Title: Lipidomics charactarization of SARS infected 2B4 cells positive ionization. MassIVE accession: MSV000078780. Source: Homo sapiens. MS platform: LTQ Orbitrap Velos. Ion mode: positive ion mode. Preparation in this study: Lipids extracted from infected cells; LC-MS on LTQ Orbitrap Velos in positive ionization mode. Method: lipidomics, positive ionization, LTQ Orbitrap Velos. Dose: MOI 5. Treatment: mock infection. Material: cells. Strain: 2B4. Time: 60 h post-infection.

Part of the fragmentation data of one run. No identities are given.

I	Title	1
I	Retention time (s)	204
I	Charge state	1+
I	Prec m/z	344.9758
        mass            I
      95.085           12
      97.102            9
     108.044           12
     137.043            8
     225.042           20
     262.236            7
     285.080           22
     301.321            8
     317.090           31
     326.072           26
     327.072          100
     327.235           24
     328.962           12
     344.974           67

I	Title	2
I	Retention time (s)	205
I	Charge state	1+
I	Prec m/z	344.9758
        mass            I
     309.200            5
     326.287           20
     327.147          100
     328.321           10
     328.999           24

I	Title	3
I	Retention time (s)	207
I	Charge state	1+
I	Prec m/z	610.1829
        mass            I
      91.057           17
     149.045           33
     167.055           12
     221.084           44
     239.095           25
     268.977            8
     281.051           24
     285.009          100
     299.061           38
     344.976           14
     355.069           77
     400.984           20
     415.036            6
     418.995           14

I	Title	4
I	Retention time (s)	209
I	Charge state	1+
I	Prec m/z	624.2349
        mass            I
     149.045           43
     167.055           17
     209.010            6
     221.084          100
     225.042           87
     227.022            8
     239.094           61
     281.051           25
     295.102           41
     299.061           35
     355.072            6
     359.027            5
     369.122           10
     503.083           10

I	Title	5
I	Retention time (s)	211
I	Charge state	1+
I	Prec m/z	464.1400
        mass            I
      93.960            9
     108.048           11
     125.942           11
     132.910            9
     296.957            9
     361.249           11
     386.036           19
     389.372           12
     404.939          100
     415.222           10
     446.002           49

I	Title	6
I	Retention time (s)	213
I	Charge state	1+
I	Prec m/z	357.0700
        mass            I
     114.995           13
     245.134           23
     266.967           34
     268.022           19
     268.969          100
     281.294            9
     283.034           15
     287.111           12
     301.199            9
     326.988           19
     339.180           77
     340.194           21
     341.122           14
     347.899           17

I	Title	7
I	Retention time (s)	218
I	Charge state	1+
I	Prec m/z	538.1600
        mass            I
     149.045           86
     151.041           19
     167.055           28
     281.051           56
     282.051           25
     283.048           56
     299.061           91
     300.061           43
     301.058          100
     344.975           19
     346.973           54
     417.033           19
     460.949           23
     521.917           27

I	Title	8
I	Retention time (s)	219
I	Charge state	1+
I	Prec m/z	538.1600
        mass            I
     281.010            8
     282.099            4
     283.008           12
     505.126           39
     520.177           10
     521.158          100

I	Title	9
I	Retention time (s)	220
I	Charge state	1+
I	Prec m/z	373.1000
        mass            I
      91.057           15
      93.054            5
     111.044           19
     129.101            4
     169.085            7
     187.096           58
     270.974            7
     283.263           20
     284.265            4
     285.009           23
     286.008           14
     287.006          100
     301.059            4
     357.067           53

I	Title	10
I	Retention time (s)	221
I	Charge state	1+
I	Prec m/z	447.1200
        mass            I
      91.057           14
     128.953            7
     149.045           31
     151.041           10
     167.055            8
     174.938           12
     326.986            7
     342.016            6
     343.015           39
     344.995            7
     359.028           16
     360.026           15
     361.025          100
     405.939            6

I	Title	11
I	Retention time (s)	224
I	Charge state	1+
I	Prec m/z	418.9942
        mass            I
     127.087           61
     149.062           14
     275.058           82
     282.975           30
     293.166           47
     359.240           11
     363.275           59
     374.413           10
     375.310           11
     400.492           31
     401.188          100
     402.259           26
     402.934           20
     410.901            9

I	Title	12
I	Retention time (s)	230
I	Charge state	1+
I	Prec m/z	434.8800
        mass            I
     208.970            4
     210.907            8
     213.024            4
     298.917            9
     320.879           39
     322.909          100
     324.774           26
     379.209            6
     391.018            4
     416.335           16
     417.292           16
     418.232            5
     425.500            6
     426.365            8

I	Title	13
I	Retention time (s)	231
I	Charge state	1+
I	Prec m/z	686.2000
        mass            I
     340.989           10
     342.102            6
     343.030           13
     355.147           11
     356.035            6
     357.156           13
     429.076           35
     430.068           33
     431.059          100
     668.526            9

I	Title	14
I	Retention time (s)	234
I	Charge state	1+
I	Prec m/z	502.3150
        mass            I
     361.308           22
     366.018            6
     415.220           13
     458.081            7
     459.400            8
     466.088            6
     467.365           17
     484.277           41
     485.337          100
     490.120            7
     490.849            7
     493.151           14
     494.078           18
     495.986            6

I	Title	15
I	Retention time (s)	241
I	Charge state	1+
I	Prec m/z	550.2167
        mass            I
     184.057            9
     221.013           49
     295.045           27
     369.089           42
     443.210           24
     497.194            4
     514.434            3
     532.204           13
     533.184          100
     541.401            6

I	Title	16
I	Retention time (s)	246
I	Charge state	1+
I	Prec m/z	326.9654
        mass            I
      98.984           39
     133.086          100
     174.992           10
     177.112           19
     308.061            4
     326.962           95

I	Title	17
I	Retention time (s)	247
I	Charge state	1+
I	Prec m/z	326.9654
        mass            I
      89.044           31
     133.062          100
     174.982            5
     177.082           57
     221.081           40
     239.115           26
     250.978           54
     265.139            7
     283.151           23
     308.203            7
     309.187           34
     318.331            6

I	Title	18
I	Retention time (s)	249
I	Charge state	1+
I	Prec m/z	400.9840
        mass            I
     201.123           33
     227.077           18
     283.280           17
     299.105           44
     300.166           91
     301.238           27
     341.160           39
     371.145           21
     382.214           18
     383.281           66
     384.198           38
     385.973           60
     391.949           22
     392.733          100

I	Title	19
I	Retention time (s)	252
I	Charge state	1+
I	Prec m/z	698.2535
        mass            I
     207.065           11
     221.023           56
     239.118            7
     281.019           11
     295.090           48
     369.098          100
     443.215           18
     504.238            9
     517.202            7
     561.919            7
     600.865            4
     663.465            5
     680.522           18
     681.384           54

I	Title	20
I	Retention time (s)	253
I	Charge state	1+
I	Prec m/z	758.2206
        mass            I
     183.994            7
     281.078          100
     283.315            4
     298.986            4
     341.095           16
     355.208           15
     415.053            7
     429.150           38
     503.105           92
     723.376            6
     728.538            5
     737.319            5
     740.226           11
     741.301            6

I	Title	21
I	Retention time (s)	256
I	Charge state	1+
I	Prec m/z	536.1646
        mass            I
     149.045           43
     167.055           14
     221.084           10
     223.063            8
     239.095            6
     281.051           62
     299.061          100
     341.018            7
     344.976           24
     359.028           15
     415.036           34
     520.917            3

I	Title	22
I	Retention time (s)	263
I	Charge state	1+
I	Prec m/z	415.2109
        mass            I
      91.111            3
     119.038          100
     127.010            5
     132.988            9
     277.064            6
     279.082            4
     295.104           28
     327.075            3
     397.172           11
     398.163            5
     406.495            8

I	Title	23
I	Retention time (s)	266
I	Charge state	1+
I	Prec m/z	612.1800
        mass            I
     149.044           17
     221.084           25
     222.084           11
     239.095           14
     281.050            9
     285.009           28
     287.006           21
     299.062           17
     301.057           13
     355.069           54
     356.070           37
     357.067          100
     402.981           12
     417.034           12

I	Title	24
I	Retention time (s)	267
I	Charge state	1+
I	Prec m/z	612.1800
        mass            I
     221.077            4
     281.074            3
     283.083            5
     355.032           51
     356.027           37
     357.029          100
     371.157            4
     373.135            5
     579.123            8
     594.271            7
     595.234           10

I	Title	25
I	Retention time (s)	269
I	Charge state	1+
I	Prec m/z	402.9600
        mass            I
     283.292           19
     284.246            6
     357.296            4
     358.343            5
     359.222            5
     367.429            5
     373.172            9
     384.370           15
     385.200          100
     386.166           45
     386.995           12
     387.960           29
     393.286            8
     394.446           10

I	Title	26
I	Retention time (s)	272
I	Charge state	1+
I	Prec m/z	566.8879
        mass            I
     425.459            5
     430.982          100
     431.687            5
     465.400            6
     507.133            6
     523.278            8
     530.030            7
     548.461           40
     549.297           64
     550.325           16
     557.742           21
     558.400            6
     559.016            7
     561.382            6

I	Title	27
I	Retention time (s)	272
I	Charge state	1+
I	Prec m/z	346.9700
        mass            I
     108.044          100
     109.047            6
     139.072            5
     151.072            5
     239.081            8
     254.045            5
     269.978            5
     311.041            6
     329.052           24

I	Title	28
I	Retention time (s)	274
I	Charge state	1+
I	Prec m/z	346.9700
        mass            I
     107.992           14
     221.155            4
     239.070            6
     240.046            4
     277.201            4
     287.163            5
     311.285            4
     317.147           13
     328.151           14
     329.113          100
     330.189            7
     331.034            4
     338.032           11

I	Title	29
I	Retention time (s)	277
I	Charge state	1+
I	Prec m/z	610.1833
        mass            I
      91.057            4
     149.045           13
     167.055            5
     221.084           25
     239.094           15
     268.979            3
     281.051           13
     285.009           36
     299.061           20
     344.977            5
     355.069          100
     400.984            9
     415.036            8
     418.994            8

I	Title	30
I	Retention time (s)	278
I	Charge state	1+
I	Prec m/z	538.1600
        mass            I
     149.045           87
     151.041           22
     167.055           29
     281.051           56
     282.051           24
     283.048           56
     299.061           96
     300.062           45
     301.058          100
     346.973           50
     417.034           22
     460.952           22
     521.917           28
     522.913           20

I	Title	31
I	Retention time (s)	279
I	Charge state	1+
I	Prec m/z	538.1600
        mass            I
     281.042            9
     282.065            5
     283.127           11
     505.144           41
     520.311           14
     521.159          100
     521.790            6

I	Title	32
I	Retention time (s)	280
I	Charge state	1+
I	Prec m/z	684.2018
        mass            I
      91.058            7
     149.045           18
     167.055            5
     221.084           27
     225.043           27
     239.095           14
     281.050           11
     285.009           16
     299.061           14
     341.017           53
     355.070           45
     359.028          100
     400.984            7
     429.088           25

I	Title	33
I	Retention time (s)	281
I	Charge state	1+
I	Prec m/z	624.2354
        mass            I
     149.045           39
     167.055           13
     184.074            5
     209.011            5
     221.084          100
     225.042           84
     227.022            8
     239.094           55
     281.050           20
     295.102           35
     299.061           39
     313.113            6
     355.068            6
     369.121            9

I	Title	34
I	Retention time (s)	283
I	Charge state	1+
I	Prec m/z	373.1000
        mass            I
      91.057           15
     111.044           12
     133.087            6
     151.073            5
     169.085           12
     187.096           43
     231.976            5
     268.981            5
     283.045            6
     283.261           13
     285.008           27
     286.010           13
     287.006          100
     357.067           60

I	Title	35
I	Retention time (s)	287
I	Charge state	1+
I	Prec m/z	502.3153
        mass            I
     361.308           25
     404.831           11
     415.228            7
     458.215            6
     459.427            4
     465.929           11
     467.389           15
     476.565            5
     480.214            4
     484.199           42
     485.270          100
     493.521           13
     494.207            9
     497.232            6

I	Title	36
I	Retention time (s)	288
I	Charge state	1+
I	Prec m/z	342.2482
        mass            I
     239.146            3
     295.157           14
     296.181            6
     307.160            4
     324.158           18
     325.206          100
     326.964           19
     334.005            3

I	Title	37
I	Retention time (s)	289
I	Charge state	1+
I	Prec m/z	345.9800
        mass            I
     108.044          100
     239.081            7
     253.061            6
     268.978           50
     270.957           14
     293.015            5
     294.993            3
     310.040           33
     317.092            4
     328.051           53
     345.980            4

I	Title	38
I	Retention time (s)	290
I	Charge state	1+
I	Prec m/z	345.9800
        mass            I
     108.012            6
     239.126            6
     327.189           15
     328.051          100
     329.206           18
     330.002            5

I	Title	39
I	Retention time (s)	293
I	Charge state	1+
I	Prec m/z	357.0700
        mass            I
      91.057           16
     108.044           22
     133.086            4
     268.996            4
     270.975            8
     285.010           29
     286.010           29
     287.007          100
     341.036            4
     357.067           88

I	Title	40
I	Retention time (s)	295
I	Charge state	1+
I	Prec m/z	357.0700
        mass            I
     245.233           20
     267.071           19
     268.095           20
     268.986           56
     285.290            7
     287.077           16
     311.031           15
     315.251            7
     338.218           10
     339.178          100
     340.169           53
     341.063           15
     348.187           26
     348.807           19

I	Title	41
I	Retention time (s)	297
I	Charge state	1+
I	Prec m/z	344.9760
        mass            I
     315.133            3
     326.169           14
     327.134          100
     328.164           86
     328.955           14

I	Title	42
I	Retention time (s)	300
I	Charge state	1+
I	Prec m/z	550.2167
        mass            I
     184.069            3
     221.031           33
     295.066           14
     369.107           26
     411.167            3
     443.103           18
     506.318            3
     515.292            4
     517.196            5
     532.405           23
     533.195          100
     533.813            3
     541.713            4

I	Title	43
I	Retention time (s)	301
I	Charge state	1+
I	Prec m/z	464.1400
        mass            I
     101.891            9
     119.938           12
     187.871           10
     277.224           10
     288.278           11
     290.160           13
     321.797           10
     322.825           58
     346.935           11
     351.926           14
     360.824           12
     404.940          100
     417.849           12
     446.001           45

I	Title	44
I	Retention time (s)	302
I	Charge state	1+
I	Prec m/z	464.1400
        mass            I
     404.152            9
     411.365            3
     418.241            3
     423.018            5
     426.814            4
     429.244           22
     434.256            7
     445.456            3
     446.199           56
     447.122          100
     453.028           10
     454.896            4
     455.816           13
     458.034            3

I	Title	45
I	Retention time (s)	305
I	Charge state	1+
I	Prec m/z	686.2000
        mass            I
     340.993           11
     342.038            4
     343.094            9
     355.043           16
     356.028            8
     357.064           15
     429.107           44
     430.172           31
     431.074          100
     642.413            3
     668.331            8
     669.276            8
     674.509           13

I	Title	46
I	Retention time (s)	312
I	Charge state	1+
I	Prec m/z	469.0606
        mass            I
     334.987           12
     355.079          100
     374.860           10
     427.957            7

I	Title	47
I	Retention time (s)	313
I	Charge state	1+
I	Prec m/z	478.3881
        mass            I
     170.957            5
     188.968            4
     266.889           30
     284.900           44
     302.910            9
     307.972            3
     360.876           28
     378.886          100
     396.896           23
     472.874            9

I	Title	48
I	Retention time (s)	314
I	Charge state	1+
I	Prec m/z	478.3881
        mass            I
     383.920           13
     384.908            4
     418.892            6
     436.836          100
     437.877           26
     454.826           24
     455.852            7
     459.966            8
     461.000            7
     461.889           36

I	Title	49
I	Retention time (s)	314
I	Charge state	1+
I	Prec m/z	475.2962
        mass            I
     245.882            6
     263.892           61
     281.903           63
     299.914            6
     357.879           33
     375.889          100
     393.900           14
     469.877            6

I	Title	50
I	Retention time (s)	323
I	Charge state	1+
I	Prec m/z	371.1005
        mass            I
      91.057           14
     133.086           14
     149.045            4
     163.072            3
     195.099           10
     267.000            3
     268.978            9
     285.009          100
     299.062            6
     355.070           39
     371.098            3

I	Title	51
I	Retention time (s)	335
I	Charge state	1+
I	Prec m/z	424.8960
        mass            I
     158.958          100
     311.083            3
     330.803            7
     383.886            9
     406.155           19
     407.130           23
     408.174            6

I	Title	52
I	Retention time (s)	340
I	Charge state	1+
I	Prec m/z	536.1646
        mass            I
     149.045           43
     167.055           15
     221.084            9
     223.063            8
     281.051           60
     299.061          100
     324.887           11
     341.017            7
     344.976           23
     359.028           14
     395.857           23
     415.036           33
     418.873           11
     489.844            8

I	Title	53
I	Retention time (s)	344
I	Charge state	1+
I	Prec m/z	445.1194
        mass            I
     149.045           28
     158.964          100
     167.055            9
     225.043            9
     233.940           11
     251.951           17
     304.868           24
     324.986            8
     327.884           14
     341.017           42
     345.937           21
     359.028           86
     380.845           16
     398.855           91

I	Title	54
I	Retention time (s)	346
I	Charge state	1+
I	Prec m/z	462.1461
        mass            I
     115.964           23
     197.952           33
     268.923           43
     274.880           22
     286.934           23
     291.938          100
     292.890           38
     309.948           33
     362.908           72
     380.918           19
     386.876           24
     402.962           86
     404.942           92
     444.026           71

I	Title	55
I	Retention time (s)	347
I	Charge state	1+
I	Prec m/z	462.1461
        mass            I
     347.993           10
     367.866           48
     369.029            4
     385.874           13
     402.961            5
     420.777           29
     427.176            9
     438.865            6
     444.009           44
     445.027          100
     445.835            4

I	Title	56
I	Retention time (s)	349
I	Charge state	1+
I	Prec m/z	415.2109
        mass            I
     119.044          100
     126.987            6
     133.007            5
     259.032            3
     277.095            6
     279.164            3
     295.088           26
     397.185           12
     398.037            7
     406.497            4

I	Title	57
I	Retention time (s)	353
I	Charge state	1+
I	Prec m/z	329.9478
        mass            I
      96.995           91
      97.101           25
      98.984           63
     135.046           19
     149.063           33
     163.072           49
     218.863           16
     269.978           38
     270.973           20
     294.993           49
     311.039           25
     311.944           36
     312.019          100
     312.112           66

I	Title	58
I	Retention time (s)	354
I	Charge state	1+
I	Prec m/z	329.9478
        mass            I
     163.065            4
     215.058            5
     215.902            7
     253.045            6
     254.049            7
     288.052            5
     288.874           62
     295.196            5
     299.193            6
     311.293           43
     312.049          100
     312.945           31
     320.359            4
     321.251            7

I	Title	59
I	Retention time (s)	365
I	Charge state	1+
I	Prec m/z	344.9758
        mass            I
     109.101           15
     156.888           16
     171.993           18
     174.898           76
     192.909           19
     231.006           25
     268.885           73
     268.977           12
     275.120           16
     286.895          100
     304.906           14
     326.072           50
     327.073           95
     344.975           16

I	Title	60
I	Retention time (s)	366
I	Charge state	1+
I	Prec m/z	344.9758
        mass            I
     250.932            9
     275.155            3
     299.218            4
     303.946            4
     315.248            3
     326.088           24
     327.106          100
     328.135           18
     329.023           16

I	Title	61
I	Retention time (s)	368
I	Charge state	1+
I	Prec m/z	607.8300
        mass            I
     493.022            6
     494.003            3
     513.945            5
     566.801            4
     573.279            4
     577.663            4
     589.292           10
     590.786          100
     591.419           18
     598.965            4

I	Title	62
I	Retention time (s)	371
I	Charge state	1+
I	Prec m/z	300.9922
        mass            I
      99.044           17
     151.072          100
     164.920           80
     165.091           13
     195.174           82
     196.177           18
     199.073           13
     207.070           26
     223.063           25
     224.062           13
     240.232           25
     255.173           15
     283.091           28
     283.131           23

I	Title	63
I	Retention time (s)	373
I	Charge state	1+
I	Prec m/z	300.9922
        mass            I
     195.221           15
     199.058           13
     200.095           10
     201.043           12
     227.168           23
     229.129            8
     240.201           10
     255.258           17
     265.100            9
     282.302           27
     283.121          100
     284.154           38
     291.303           13
     292.177            9

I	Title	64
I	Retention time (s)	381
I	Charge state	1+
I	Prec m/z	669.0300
        mass            I
     375.089           10
     554.854           73
     556.374           10
     574.768           11
     593.101            9
     609.368           52
     627.879          100
     628.909           10
     632.525           10
     645.980           18
     650.502           49
     651.210           92
     652.032           97
     656.541           19

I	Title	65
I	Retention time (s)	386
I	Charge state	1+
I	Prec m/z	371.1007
        mass            I
      91.057           13
     130.087            3
     149.045            4
     165.088           10
     195.099            3
     215.175            7
     233.151            5
     266.998            4
     268.978            7
     285.009          100
     299.062            6
     301.118            5
     355.070           37
     371.101            4

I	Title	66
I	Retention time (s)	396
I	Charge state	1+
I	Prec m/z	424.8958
        mass            I
     158.908          100
     291.213            5
     311.036           12
     330.982           10
     350.025            8
     351.151            5
     365.013            5
     383.916           13
     388.106            6
     389.166            5
     395.289            9
     406.186           56
     407.130           63
     408.066            7

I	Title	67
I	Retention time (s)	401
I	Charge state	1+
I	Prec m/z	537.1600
        mass            I
     149.045           64
     167.055           23
     281.051           67
     282.051           58
     299.061          100
     300.062           91
     344.975           23
     345.976           25
     396.858           52
     414.869           20
     416.037           41
     419.874           27
     490.845           37
     520.917           49

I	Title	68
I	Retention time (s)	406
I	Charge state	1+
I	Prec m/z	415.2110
        mass            I
      91.042            3
     119.041          100
     127.023            7
     133.026            6
     277.095            7
     295.104           24
     397.247           13
     398.122            6
     406.312            3

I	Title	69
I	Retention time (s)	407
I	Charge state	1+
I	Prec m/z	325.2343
        mass            I
     165.043            8
     209.056            8
     211.091           34
     230.963            4
     233.137            3
     255.092          100
     279.138            6
     307.118           12

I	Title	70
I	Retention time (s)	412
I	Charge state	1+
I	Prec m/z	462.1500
        mass            I
     348.222            4
     367.831           16
     385.923            6
     402.248            4
     418.218            4
     420.813           16
     427.160           28
     432.240            5
     438.870            4
     443.528            6
     444.232           50
     445.115          100
     453.186           11
     454.029            4

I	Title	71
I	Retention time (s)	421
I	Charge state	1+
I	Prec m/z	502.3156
        mass            I
     119.085           52
     121.028          100
     133.064           61
     133.085           57
     158.964           75
     164.868           28
     290.938           57
     361.270           30
     372.253           29
     404.168           32
     409.106           72
     479.153           36
     484.096           30
     485.127           88

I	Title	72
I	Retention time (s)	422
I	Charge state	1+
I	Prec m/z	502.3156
        mass            I
     361.272           24
     388.101           10
     407.954           11
     415.299           12
     445.376            9
     460.935           62
     461.902           48
     472.400            9
     478.845           19
     479.892           12
     484.303           62
     485.278          100
     493.120           10
     494.104           14

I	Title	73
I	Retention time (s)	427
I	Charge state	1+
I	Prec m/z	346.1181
        mass            I
     108.001           73
     239.065           46
     301.168            3
     305.115            3
     311.225            8
     328.131          100
     329.179           17

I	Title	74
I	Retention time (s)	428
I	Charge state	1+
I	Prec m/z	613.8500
        mass            I
     355.039            6
     356.057           13
     357.040           21
     358.046           21
     359.088            6
     499.131            8
     500.115            6
     570.383            3
     572.846          100
     579.308            4
     590.883           22
     595.432           16
     596.257           39
     597.223           14

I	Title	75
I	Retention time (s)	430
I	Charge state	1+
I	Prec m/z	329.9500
        mass            I
     229.089            5
     253.137            7
     254.124            6
     268.924            5
     283.173            7
     284.188            5
     288.904           31
     294.281            5
     301.160            6
     306.856            5
     311.200           70
     312.169          100
     313.091           53
     320.996            5

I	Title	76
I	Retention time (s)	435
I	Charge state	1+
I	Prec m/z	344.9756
        mass            I
     174.898           13
     225.043            6
     268.886            7
     268.978           15
     269.978            8
     286.005            7
     286.895           15
     288.289           18
     309.063           11
     326.072           61
     327.072          100
     327.163            7
     327.231            6
     344.976           13

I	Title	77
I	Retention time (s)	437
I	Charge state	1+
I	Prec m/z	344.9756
        mass            I
     241.137            3
     250.876            3
     285.170            3
     288.256            5
     289.223            4
     299.134            5
     309.237            5
     313.201            3
     314.904            5
     326.112           20
     327.129          100
     328.137           13
     328.951            9

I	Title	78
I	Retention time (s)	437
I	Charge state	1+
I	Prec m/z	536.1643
        mass            I
     149.045           41
     167.055           14
     221.084            8
     223.063            9
     225.043            3
     239.095            5
     281.051           59
     299.061          100
     326.966            3
     341.017            6
     344.976           22
     359.028           14
     415.035           35
     520.916           10

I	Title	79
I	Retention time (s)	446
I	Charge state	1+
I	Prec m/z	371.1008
        mass            I
      91.057           12
     151.072            5
     165.088           28
     166.092           10
     195.099            8
     215.175           10
     233.151            8
     255.155            5
     256.159            7
     268.978            8
     285.009          100
     301.117           16
     355.069           39
     371.103           11

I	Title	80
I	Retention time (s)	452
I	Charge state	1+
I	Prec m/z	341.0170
        mass            I
     251.157           17
     270.224            6
     271.177            6
     281.111           15
     285.161            8
     295.120           10
     297.084            6
     305.149            8
     313.199            8
     322.113           18
     323.165          100
     324.023           32
     324.992            9
     325.974           11

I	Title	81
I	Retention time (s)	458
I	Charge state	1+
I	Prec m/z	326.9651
        mass            I
     133.081            8
     233.004            8
     250.982           81
     253.184            7
     255.138            8
     256.149           10
     267.250            6
     269.169           11
     271.099            6
     281.150           31
     283.106            7
     308.152           14
     309.134          100
     310.135            7

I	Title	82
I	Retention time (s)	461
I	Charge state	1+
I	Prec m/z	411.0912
        mass            I
     133.066           12
     265.166           18
     267.201            9
     317.156            8
     351.189            9
     355.095           15
     365.304           44
     369.109           16
     370.051           13
     375.229           11
     383.159           11
     393.204          100
     394.209           28
     402.118            8

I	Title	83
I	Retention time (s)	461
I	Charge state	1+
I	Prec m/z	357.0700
        mass            I
      91.057           19
     108.044           83
     109.047            6
     263.045           13
     268.994            4
     270.974            5
     285.009           33
     286.009           33
     287.006          100
     287.118            5
     327.037            4
     338.090            3
     339.161            5
     357.066           94

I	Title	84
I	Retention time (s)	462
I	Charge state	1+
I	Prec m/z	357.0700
        mass            I
     257.137           16
     267.234           11
     269.005           26
     287.072           12
     311.137           11
     313.131            8
     315.180            8
     321.129           10
     325.205            8
     327.062           17
     338.297           10
     339.178          100
     340.109           13
     340.956            8

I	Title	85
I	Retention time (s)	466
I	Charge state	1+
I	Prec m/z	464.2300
        mass            I
     350.080            3
     369.897            6
     376.225            4
     404.022            6
     407.212            4
     408.175           10
     418.287            4
     420.268            5
     422.842           14
     429.351            7
     446.148           52
     447.164          100
     455.240            8
     455.893            9

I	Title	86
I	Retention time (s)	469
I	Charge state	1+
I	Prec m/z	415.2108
        mass            I
      91.076            3
     119.037          100
     127.020            7
     132.983            7
     227.076            4
     277.130            8
     279.103            3
     295.085           28
     396.471            4
     397.231           20
     398.154            4

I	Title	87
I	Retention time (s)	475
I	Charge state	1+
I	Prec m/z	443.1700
        mass            I
     119.026           49
     132.972           13
     158.924           19
     163.016           11
     279.163           12
     291.046           20
     293.092           14
     309.071          100
     383.182            8
     401.887           15
     413.242           22
     424.352            5
     425.190           77
     426.240            8

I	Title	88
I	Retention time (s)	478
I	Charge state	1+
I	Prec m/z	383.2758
        mass            I
     165.046           27
     209.060           25
     247.109           11
     269.156          100
     313.144           48
     337.201            6
     365.178            6

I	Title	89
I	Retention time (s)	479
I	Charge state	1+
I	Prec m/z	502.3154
        mass            I
     361.328           28
     389.036            6
     443.204           12
     456.191            9
     460.805           20
     461.857           10
     466.372            6
     467.367            7
     472.392           21
     479.035            8
     484.290           70
     485.299          100
     493.243           12
     494.004            9

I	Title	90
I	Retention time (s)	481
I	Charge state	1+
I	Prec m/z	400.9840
        mass            I
     237.065           11
     265.172           20
     281.133           18
     283.321           11
     300.165           10
     319.005           87
     331.228           31
     365.383           14
     371.193           13
     382.283           22
     383.202          100
     384.170           16
     386.020           26
     392.041           12

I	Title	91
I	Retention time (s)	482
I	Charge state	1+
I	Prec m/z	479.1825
        mass            I
     119.034           72
     251.098           45
     279.107           33
     343.155           14
     361.084           37
     365.061           12
     397.143           36
     418.946           18
     437.958            7
     449.217           11
     461.077          100
     462.037           47
     462.993           10
     470.573            7
